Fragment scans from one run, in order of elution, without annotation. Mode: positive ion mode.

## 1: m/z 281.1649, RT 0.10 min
121.0237 (4), 122.0283 (4), 123.0302 (3), 149.0183 (65), 150.0216 (83), 151.0234 (100), 205.0786 (4), 206.0818 (10), 207.0847 (21)

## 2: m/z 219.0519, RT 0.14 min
54.9866 (4), 98.9726 (100), 158.9908 (36), 159.0270 (31), 203.1376 (5)

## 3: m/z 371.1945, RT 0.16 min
59.0625 (60), 71.0847 (3), 88.1121 (5), 101.0587 (4), 111.0438 (5), 128.9516 (2), 129.0546 (10), 147.0642 (6), 166.9497 (5), 259.1869 (5), 268.9776 (14), 294.2120 (3), 308.9804 (6), 326.9347 (6), 353.2456 (3), 353.2600 (2), 355.0742 (5), 371.1975 (100)

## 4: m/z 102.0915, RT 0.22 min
60.0451 (99), 60.0816 (21), 102.0886 (100)

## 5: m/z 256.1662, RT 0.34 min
59.0495 (4), 77.0385 (4), 84.0787 (7), 85.0367 (7), 89.0580 (3), 105.0303 (28), 113.9483 (7), 117.0891 (4), 127.0824 (25), 133.0808 (7), 154.9721 (17), 155.0760 (5), 163.0697 (80), 214.1479 (20), 239.1307 (100)

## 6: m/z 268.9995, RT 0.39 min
104.9898 (76), 112.8925 (68), 186.9899 (100)

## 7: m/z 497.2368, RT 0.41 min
136.9396 (10), 218.9432 (8), 234.9183 (5), 300.9464 (3), 316.9209 (11), 332.8941 (2), 332.9493 (1), 398.9237 (4), 414.8923 (1), 495.6533 (1), 497.2352 (100)

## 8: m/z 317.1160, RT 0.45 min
136.9397 (36), 218.9427 (21), 234.9162 (7), 317.1154 (100)

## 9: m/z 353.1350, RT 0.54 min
251.1117 (33), 255.1206 (43), 265.1149 (33), 270.0365 (84), 279.1866 (34), 291.0250 (42), 293.1072 (63), 295.1890 (28), 303.2112 (29), 309.0440 (29), 317.2187 (58), 321.1419 (37), 321.1717 (51), 335.1689 (60), 335.2182 (38), 335.2390 (71), 336.2132 (34), 336.2528 (100)

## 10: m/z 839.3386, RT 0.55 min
425.1361 (30), 453.1665 (100), 839.3400 (14)

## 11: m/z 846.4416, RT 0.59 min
119.0865 (10), 281.1389 (6), 415.2122 (100), 432.2385 (52), 846.4420 (26)

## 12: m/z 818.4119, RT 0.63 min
119.0856 (9), 135.0788 (3), 281.1379 (5), 387.1801 (25), 404.2069 (15), 415.2102 (100), 432.2349 (62), 818.4113 (39)

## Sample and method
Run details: run type: pooled QC; method: positive mode QTOF lipidomics
Dataset: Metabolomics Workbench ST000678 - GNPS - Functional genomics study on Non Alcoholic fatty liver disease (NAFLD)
